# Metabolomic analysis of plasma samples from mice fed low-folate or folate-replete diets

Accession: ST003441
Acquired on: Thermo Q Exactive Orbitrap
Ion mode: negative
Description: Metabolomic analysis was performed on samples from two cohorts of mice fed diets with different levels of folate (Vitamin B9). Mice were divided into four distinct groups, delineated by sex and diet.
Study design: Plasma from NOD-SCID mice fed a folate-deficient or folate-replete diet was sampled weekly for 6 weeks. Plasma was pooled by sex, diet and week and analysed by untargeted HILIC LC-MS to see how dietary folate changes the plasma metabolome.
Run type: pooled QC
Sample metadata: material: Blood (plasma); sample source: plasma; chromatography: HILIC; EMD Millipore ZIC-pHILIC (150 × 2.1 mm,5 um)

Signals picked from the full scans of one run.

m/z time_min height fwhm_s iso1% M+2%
146.062 3.22 4.4e4 18 - -
186.105 3.22 3.9e4 27 - -
208.096 3.24 1.1e5 29 - -
253.145 3.24 9.5e4 43 - -
327.073 3.26 1.1e5 26 19 -
259.046 3.26 9.4e4 13 - -
118.059 3.26 8.6e4 18 - -
125.900 3.28 1.4e5 82 - -
205.868 3.28 5.1e4 56 - -
126.056 3.28 4.3e4 60 - -
107.934 3.30 1.4e5 126 - -
360.080 3.30 1.1e5 20 - -
188.072 3.30 8.6e4 13 - -
447.095 3.30 5.1e4 30 - -
155.947 3.30 3.5e4 82 - -
176.039 3.32 3.2e5 22 8 -
99.009 3.32 1.5e5 20 - -
260.151 3.32 1.0e5 37 - -
113.036 3.32 5.6e4 16 - -
131.035 3.32 5.5e4 29 - -
195.034 3.34 3.6e4 26 - -
204.982 3.36 3.1e5 12 6 -
229.039 3.36 8.4e4 14 - -
251.114 3.36 3.9e4 33 - -
152.987 3.36 3.6e4 12 - -
144.067 3.38 3.2e5 23 - -
376.017 3.42 3.2e5 17 15 -
188.057 3.42 3.8e4 29 - -
453.995 3.44 5.4e4 14 - -
376.935 3.44 4.7e4 11 - -
130.067 3.44 3.8e4 29 - -
174.056 3.46 1.0e5 14 - -
227.104 3.46 7.5e4 32 - -
96.960 3.46 6.6e4 12 - -
445.079 3.46 4.2e4 29 - -
158.119 3.48 7.8e4 22 - -
224.033 3.48 5.9e4 14 - -
413.140 3.48 5.2e4 14 - -
104.072 3.50 1.3e5 13 - -
102.056 3.50 6.4e4 16 - -
291.092 3.50 4.5e4 53 - -
231.078 3.52 1.5e5 20 - -
145.051 3.52 6.6e4 46 - -
401.158 3.54 1.0e5 36 - -
284.089 3.54 8.3e4 17 - -
125.025 3.54 7.8e4 18 - -
132.067 3.54 4.4e4 14 - -
145.087 3.54 4.0e4 55 - -
139.077 3.56 9.0e4 16 - -
261.088 3.56 8.3e4 29 - -
319.132 3.56 4.9e4 37 - -
277.120 3.56 4.7e4 30 - -
430.127 3.58 5.0e4 12 - -
282.984 3.58 4.2e4 16 - -
152.047 3.58 3.9e4 19 - -
387.070 3.60 1.2e5 25 23 -
251.104 3.60 6.1e4 38 - -
162.961 3.60 5.1e4 67 - -
176.987 3.60 3.5e4 12 - -
111.020 3.62 3.9e5 16 5 -
202.109 3.62 3.1e5 29 10 -
193.062 3.62 8.4e4 19 - -
343.163 3.62 6.7e4 35 - -
227.068 3.62 6.3e4 14 - -
193.051 3.62 3.7e4 25 - -
255.089 3.64 8.1e4 25 - -
180.034 3.66 2.4e5 18 - -
220.977 3.66 5.1e4 11 - -
380.906 3.66 5.0e4 116 - -
243.135 3.68 4.8e4 43 - -
237.092 3.68 4.7e4 36 - -
264.001 3.70 8.3e4 14 - -
173.958 3.70 6.6e4 79 - -
145.026 3.70 3.9e4 19 - -
169.018 3.72 2.4e5 17 - -
147.067 3.72 1.5e5 26 - -
233.013 3.72 9.0e4 18 - -
218.997 3.72 7.7e4 13 - -
203.998 3.76 1.8e5 13 - -
229.120 3.76 1.1e5 30 - -
283.083 3.76 6.9e4 23 - -
138.056 3.76 4.1e4 41 - -
221.082 3.76 3.6e4 198 - -
203.003 3.78 1.6e5 12 - -
85.030 3.78 1.5e5 29 - -
227.998 3.80 3.9e5 13 9 5
411.124 3.80 5.3e4 32 - -
207.088 3.80 5.2e4 32 - -
396.866 3.80 5.1e4 28 - -
159.067 3.80 4.5e4 86 - -
411.091 3.80 4.0e4 62 - -
177.023 3.82 9.6e4 18 - -
133.992 3.82 5.2e4 11 - -
167.837 3.84 3.8e4 46 - -
400.210 3.86 4.3e4 42 - -
297.918 3.86 3.8e4 32 - -
335.136 3.88 7.7e4 32 - -
200.003 3.88 5.5e4 14 - -
346.064 3.88 3.7e4 14 - -
79.957 3.90 1.5e5 6 - -
202.019 3.90 9.6e4 11 - -
429.081 3.90 6.7e4 31 - -
232.120 3.92 8.4e4 28 - -
199.000 3.94 6.7e4 137 - -
378.033 3.94 4.1e4 10 - -
172.062 3.94 3.5e4 125 - -
251.079 3.98 8.2e4 18 - -
211.988 3.98 8.0e4 6 - -
125.900 4.02 1.2e5 5 - -
252.088 4.02 8.9e4 26 - -
197.958 4.02 5.5e4 177 - -
211.968 4.02 4.1e4 19 - -
164.984 4.02 3.9e4 70 - -
211.979 4.04 3.7e4 15 - -
233.985 4.06 3.2e5 14 13 -
132.045 4.06 1.9e5 14 - -
462.969 4.06 1.2e5 11 20 -
158.061 4.06 7.7e4 18 - -
613.222 4.06 6.1e4 17 - -
226.049 4.06 6.1e4 15 - -
493.914 4.06 5.9e4 12 - -
401.047 4.06 5.9e4 13 - -
136.041 4.06 5.7e4 6 - -
249.959 4.06 5.6e4 13 - -
483.066 4.06 4.7e4 9 - -
166.994 4.06 4.3e4 64 - -
658.084 4.06 3.8e4 11 - -
507.953 4.08 9.6e4 13 - -
273.977 4.08 9.3e4 14 - -
349.003 4.08 8.2e4 19 - -
130.931 4.08 6.7e4 118 - -
131.038 4.08 6.1e4 13 - -
425.013 4.08 5.5e4 8 - -
559.120 4.08 3.8e4 18 - -
80.965 4.10 2.8e5 110 - -
423.091 4.10 2.3e5 14 22 10
489.942 4.10 6.2e4 11 - -
229.145 4.10 4.3e4 69 - -
221.183 4.10 4.2e4 95 - -
309.901 4.10 4.0e4 15 - -
210.995 4.10 3.7e4 17 - -
116.051 4.10 3.7e4 22 - -
76.970 4.12 4.1e5 11 - -
143.108 4.12 3.6e5 7 - -
115.040 4.12 3.0e5 26 9 -
463.946 4.12 2.4e5 17 22 17
125.900 4.12 1.2e5 24 - -
211.921 4.12 1.1e5 17 - -
385.968 4.12 9.1e4 20 - -
136.992 4.12 7.7e4 39 - -
414.027 4.12 4.7e4 8 - -
302.929 4.12 4.0e4 134 - -
165.056 4.14 2.7e5 17 - -
212.082 4.14 8.5e4 10 - -
94.982 4.14 6.4e4 17 - -
472.140 4.14 4.4e4 17 - -
220.062 4.14 3.6e4 19 - -
107.050 4.16 2.2e5 18 11 -
223.081 4.16 7.6e4 20 - -
201.018 4.16 4.8e4 19 - -
148.906 4.18 8.5e4 4 - -
194.080 4.18 5.1e4 28 - -
390.124 4.20 4.5e4 15 - -
440.873 4.20 4.5e4 138 - -
180.067 4.20 3.5e4 28 - -
112.041 4.24 2.0e5 10 - -
164.987 4.24 5.6e4 12 - -
353.001 4.26 1.3e5 18 - -
195.114 4.26 8.2e4 25 - -
111.009 4.26 4.0e4 19 - -
178.881 4.28 1.9e5 10 - -
333.008 4.28 6.6e4 14 - -
259.130 4.28 4.5e4 19 - -
188.093 4.30 1.4e5 51 12 -
180.879 4.30 7.2e4 10 - -
131.072 4.32 1.2e5 31 - -
396.044 4.32 4.6e4 13 - -
153.020 4.32 3.6e4 13 - -
112.041 4.36 2.7e5 17 - -
163.041 4.36 5.9e4 14 - -
225.089 4.36 4.2e4 25 - -
200.003 4.38 1.3e5 16 - -
320.896 4.38 6.4e4 50 - -
158.083 4.40 6.2e4 27 - -
214.018 4.42 4.3e5 14 10 7
298.914 4.42 1.2e5 189 20 -
86.025 4.44 4.5e4 58 - -
151.007 4.46 6.0e4 19 - -
202.109 4.48 8.6e4 31 - -
303.073 4.48 4.7e4 33 - -
387.142 4.50 9.1e4 26 23 -
280.904 4.50 8.7e4 136 - -
220.937 4.50 8.6e4 175 - -
215.104 4.52 2.6e5 28 - -
219.088 4.52 4.8e4 33 - -
338.137 4.52 3.7e4 41 - -
200.093 4.54 8.8e4 32 - -
195.034 4.54 7.1e4 19 - -
276.932 4.56 1.3e5 180 - -
197.155 4.56 4.2e4 37 - -
322.078 4.58 6.8e4 29 - -
185.013 4.60 1.2e5 16 - -
204.914 4.60 3.5e4 130 - -
174.078 4.62 4.1e5 25 9 -
400.056 4.62 1.8e5 28 - -
202.073 4.62 1.1e5 19 - -
223.077 4.62 6.0e4 38 - -
293.117 4.64 7.5e4 44 - -
371.145 4.64 6.5e4 12 - -
99.009 4.64 5.8e4 22 - -
240.086 4.64 4.3e4 25 - -
348.043 4.66 3.1e5 24 14 -
256.156 4.66 1.2e5 13 - -
164.058 4.66 4.9e4 19 - -
385.166 4.66 4.6e4 19 - -
399.059 4.66 4.5e4 28 - -
155.002 4.68 8.3e4 16 - -
73.030 4.70 1.3e5 27 - -
392.070 4.70 9.0e4 28 20 -
145.051 4.70 6.3e4 38 - -
227.129 4.70 4.6e4 60 - -
150.018 4.70 4.1e4 25 - -
115.071 4.72 4.3e5 14 4 -
224.057 4.74 3.5e4 31 - -
117.020 4.76 1.1e5 76 - -
221.031 4.76 5.7e4 20 - -
129.020 4.78 8.8e4 30 - -
222.992 4.82 1.9e5 13 - -
174.057 4.82 8.1e4 19 - -
114.020 4.82 7.2e4 24 - -
147.067 4.84 1.5e5 26 - -
160.062 4.84 1.1e5 24 - -
143.035 4.84 9.6e4 38 - -
110.036 4.84 5.2e4 19 - -
334.028 4.84 3.8e4 14 - -
122.025 4.86 3.7e4 38 - -
218.997 4.88 2.4e5 15 - -
235.073 4.88 4.3e4 24 - -
164.003 4.88 3.9e4 18 - -
281.151 4.95 3.6e4 108 - -
211.135 4.95 3.5e4 48 - -
265.045 4.97 9.2e4 19 - -
279.040 4.97 8.5e4 22 - -
164.078 4.97 5.3e4 18 - -
244.066 4.97 5.3e4 19 - -
188.987 4.97 4.6e4 14 - -
424.018 4.97 4.1e4 19 - -
375.161 4.99 7.5e4 28 - -
148.049 4.99 6.2e4 18 - -
130.932 4.99 6.0e4 74 - -
495.118 4.99 3.9e4 12 - -
327.025 5.01 4.2e5 9 9 29
425.014 5.01 1.4e5 18 22 -
204.065 5.01 1.0e5 26 - -
214.092 5.01 5.3e4 22 - -
88.041 5.01 4.8e4 49 - -
336.131 5.01 4.5e4 39 - -
174.091 5.01 4.3e4 11 - -
258.062 5.01 3.8e4 14 - -
445.983 5.01 3.7e4 20 - -
156.076 5.03 2.2e5 19 - -
351.134 5.03 2.1e5 20 18 -
84.951 5.03 2.1e5 12 - -
130.051 5.03 1.5e5 33 - -
306.059 5.03 6.8e4 18 - -
261.150 5.03 6.1e4 138 - -
329.040 5.03 4.5e4 9 - -
454.151 5.03 4.3e4 15 - -
187.098 5.03 3.7e4 30 - -
353.116 5.03 3.7e4 18 - -
348.065 5.05 2.5e5 31 - -
418.169 5.05 2.5e5 15 - -
361.161 5.05 1.7e5 22 - -
410.088 5.05 1.4e5 14 - -
470.010 5.05 5.0e4 92 - -
144.067 5.05 4.5e4 30 - -
416.015 5.05 3.9e4 39 - -
173.096 5.07 4.6e5 18 - -
411.124 5.07 8.2e4 21 - -
165.069 5.07 5.0e4 14 - -
189.005 5.07 4.2e4 51 - -
425.121 5.09 2.1e5 13 18 -
410.158 5.09 1.5e5 17 21 -
174.041 5.09 7.5e4 18 - -
417.962 5.09 3.6e4 18 - -
163.041 5.11 1.5e5 17 - -
267.060 5.13 7.8e4 15 - -
119.050 5.13 3.9e4 19 - -
371.188 5.13 3.6e4 20 - -
355.017 5.15 1.3e5 20 - -
84.009 5.15 5.6e4 20 - -
427.137 5.15 4.9e4 12 - -
264.001 5.17 1.1e5 13 - -
197.032 5.17 7.1e4 19 - -
420.185 5.17 7.0e4 18 - -
363.002 5.17 6.3e4 17 - -
427.030 5.17 5.8e4 14 - -
175.025 5.17 5.4e4 24 - -
827.076 5.17 5.0e4 54 - -
135.045 5.19 1.6e5 20 - -
317.018 5.19 5.7e4 15 - -
210.045 5.19 4.0e4 19 - -
190.073 5.21 4.3e4 26 - -
203.033 5.21 3.6e4 19 - -
158.083 5.23 3.4e5 27 - -
135.067 5.23 2.9e5 15 - -
239.041 5.23 8.3e4 17 - -
336.153 5.23 3.9e4 26 - -
167.035 5.23 3.5e4 24 - -
198.025 5.25 5.5e4 17 - -
142.051 5.27 1.5e5 25 - -
244.120 5.27 4.8e4 45 - -
326.125 5.31 1.3e5 29 - -
269.067 5.33 3.9e5 19 13 -
117.037 5.33 1.3e5 17 - -
155.947 5.33 5.3e4 29 - -
443.033 5.33 3.7e4 19 - -
284.126 5.35 6.5e4 29 - -
132.997 5.35 4.8e4 13 - -
220.977 5.37 8.8e4 17 - -
174.955 5.37 7.3e4 38 - -
208.935 5.37 4.9e4 27 - -
140.979 5.37 3.8e4 31 - -
226.084 5.39 1.3e5 19 18 -
467.142 5.39 5.1e4 24 - -
215.057 5.39 3.8e4 29 - -
104.044 5.41 1.1e5 21 - -
215.129 5.41 7.3e4 48 - -
194.940 5.41 5.7e4 31 - -
110.025 5.41 5.2e4 49 - -
103.999 5.43 5.8e4 96 - -
312.012 5.43 3.6e4 23 - -
253.120 5.45 1.5e5 23 - -
411.091 5.45 7.4e4 52 - -
292.892 5.45 6.6e4 23 - -
133.051 5.47 1.2e5 37 - -
204.914 5.47 4.3e4 27 - -
310.903 5.47 4.3e4 16 - -
199.073 5.47 4.1e4 17 - -
263.024 5.49 1.6e5 20 - -
150.023 5.51 4.4e4 21 - -
474.844 5.51 3.7e4 55 - -
125.900 5.53 1.8e5 73 - -
203.869 5.53 8.8e4 62 - -
114.902 5.53 4.9e4 16 - -
134.973 5.53 4.6e4 25 - -
205.072 5.53 3.9e4 32 - -
269.213 5.53 3.6e4 29 - -
132.930 5.53 3.6e4 68 - -
160.062 5.55 4.0e5 21 - -
180.034 5.55 9.0e4 53 - -
419.012 5.55 7.6e4 41 - -
116.036 5.55 5.4e4 18 - -
571.302 5.55 4.9e4 29 - -
299.158 5.55 4.9e4 19 - -
164.036 5.55 4.4e4 14 - -
254.104 5.55 4.1e4 75 - -
328.156 5.55 4.0e4 8 - -
215.104 5.55 3.6e4 19 - -
134.865 5.57 3.0e5 58 - -
292.141 5.57 2.9e5 26 - -
173.958 5.57 1.2e5 44 - -
265.148 5.57 1.0e5 95 - -
191.020 5.57 8.2e4 40 - -
248.151 5.57 5.1e4 18 - -
303.766 5.57 4.4e4 12 - -
156.945 5.57 3.8e4 31 - -
304.053 5.59 3.4e5 16 - -
189.058 5.59 2.6e5 13 - -
136.863 5.59 1.7e5 31 - -
428.289 5.59 1.1e5 19 - -
207.078 5.59 1.0e5 8 - -
632.176 5.59 5.5e4 20 - -
360.124 5.59 5.0e4 15 - -
260.918 5.59 4.3e4 26 - -
296.115 5.59 4.3e4 12 - -
290.030 5.59 3.7e4 29 - -
336.899 5.61 3.3e5 31 26 -
283.164 5.61 2.5e5 17 - -
857.525 5.61 7.7e4 13 - -
367.964 5.61 7.2e4 13 - -
134.047 5.61 5.5e4 5 - -
212.835 5.63 3.5e5 209 - -
232.925 5.63 2.7e5 45 - -
169.099 5.63 2.5e5 210 - -
206.047 5.63 1.5e5 94 - -
130.082 5.63 1.5e5 10 - -
190.051 5.63 1.4e5 19 - -
172.098 5.63 1.1e5 28 - -
335.903 5.63 9.8e4 15 - -
202.109 5.63 9.0e4 36 - -
465.305 5.63 7.7e4 22 - -
122.968 5.63 5.9e4 40 - -
223.799 5.65 4.5e5 43 - -
221.801 5.65 3.4e5 38 - -
103.015 5.65 2.5e5 11 - -
231.069 5.65 1.3e5 12 - -
290.182 5.65 1.0e5 10 - -
231.049 5.65 9.9e4 8 - -
426.931 5.65 9.8e4 12 - -
